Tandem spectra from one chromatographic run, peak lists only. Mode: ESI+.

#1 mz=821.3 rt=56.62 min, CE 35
{peak 303.2 58 / peak 433.1 67 / peak 656.9 127 / peak 658.1 401 / peak 659.1 999 / peak 721.6 138 / peak 761.4 125 / peak 773.9 121 / peak 777.5 390 / peak 784.9 88 / peak 789.1 205 / peak 801.2 268 / peak 802.5 233 / peak 803.3 58}

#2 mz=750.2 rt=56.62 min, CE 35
{peak 288.1 304 / peak 418.1 350 / peak 566.4 286 / peak 575.1 999 / peak 587.4 952 / peak 588.2 530 / peak 600.3 263 / peak 644.4 285 / peak 673.3 382 / peak 706.0 317 / peak 717.2 790 / peak 718.6 358 / peak 725.5 392 / peak 731.5 347}

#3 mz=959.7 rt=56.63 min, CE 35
{peak 475.2 999 / peak 719.1 244 / peak 796.4 736 / peak 797.3 412 / peak 908.8 959 / peak 917.3 392 / peak 918.2 282 / peak 940.2 779}

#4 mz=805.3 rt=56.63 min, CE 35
{peak 325.0 48 / peak 579.8 37 / peak 611.3 456 / peak 643.0 713 / peak 671.6 31 / peak 745.1 44 / peak 750.6 20 / peak 772.7 61 / peak 773.3 999 / peak 777.6 31 / peak 785.1 27 / peak 786.7 24}

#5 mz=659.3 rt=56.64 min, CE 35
{peak 321.4 60 / peak 476.3 341 / peak 482.1 129 / peak 508.1 664 / peak 509.0 54 / peak 522.1 55 / peak 582.9 162 / peak 599.0 182 / peak 609.1 136 / peak 613.9 45 / peak 615.1 397 / peak 621.0 43 / peak 627.1 999 / peak 641.2 679}

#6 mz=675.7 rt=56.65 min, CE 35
{peak 267.0 159 / peak 301.6 134 / peak 361.1 231 / peak 361.8 177 / peak 513.1 134 / peak 522.1 114 / peak 523.9 125 / peak 594.2 180 / peak 607.4 155 / peak 623.8 122 / peak 630.4 223 / peak 639.6 156 / peak 648.0 184 / peak 657.1 999}

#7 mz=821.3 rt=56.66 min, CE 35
{peak 303.1 33 / peak 393.1 35 / peak 541.0 30 / peak 616.1 93 / peak 627.1 127 / peak 641.2 48 / peak 658.3 185 / peak 659.3 999 / peak 749.2 66 / peak 763.1 47 / peak 783.3 33 / peak 789.1 28 / peak 801.0 45 / peak 803.1 65}

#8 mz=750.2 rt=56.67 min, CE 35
{peak 460.6 999 / peak 465.3 220 / peak 509.3 197 / peak 569.6 209 / peak 575.1 229 / peak 587.4 213 / peak 664.3 364 / peak 687.0 617 / peak 703.5 368 / peak 705.0 574 / peak 706.3 513 / peak 718.2 813 / peak 730.3 360 / peak 731.4 328}

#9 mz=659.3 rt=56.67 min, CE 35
{peak 476.1 317 / peak 482.2 91 / peak 508.0 393 / peak 522.9 37 / peak 536.3 39 / peak 568.5 81 / peak 583.2 177 / peak 609.3 105 / peak 613.0 42 / peak 615.1 109 / peak 627.2 999 / peak 631.5 41 / peak 635.6 37 / peak 641.1 331}

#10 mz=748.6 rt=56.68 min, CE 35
{peak 337.4 290 / peak 373.9 127 / peak 401.8 191 / peak 524.6 216 / peak 543.5 198 / peak 583.2 255 / peak 698.4 391 / peak 702.5 116 / peak 705.3 169 / peak 711.9 138 / peak 713.5 128 / peak 716.1 999 / peak 730.3 124 / peak 731.1 622}

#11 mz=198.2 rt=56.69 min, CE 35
{peak 68.9 536 / peak 80.9 578 / peak 82.8 953 / peak 92.9 535 / peak 95.0 523 / peak 97.0 999 / peak 100.0 400 / peak 106.9 532 / peak 110.9 393 / peak 113.8 224 / peak 120.9 571 / peak 125.0 226 / peak 128.0 284 / peak 180.1 327}

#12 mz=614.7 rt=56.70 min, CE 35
{peak 253.2 496 / peak 291.4 547 / peak 371.3 454 / peak 377.4 328 / peak 396.2 345 / peak 438.3 391 / peak 492.3 412 / peak 524.4 856 / peak 555.0 289 / peak 568.0 999 / peak 571.2 404 / peak 596.2 675 / peak 597.4 481 / peak 599.6 320}

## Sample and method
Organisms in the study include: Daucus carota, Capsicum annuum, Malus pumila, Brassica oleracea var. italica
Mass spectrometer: LTQ-FT (Thermo Fisher Scientific)
This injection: isolate: KDRI2022_SE62_KP014; tissue: fruit; organism: Cucurbita maxima
Project: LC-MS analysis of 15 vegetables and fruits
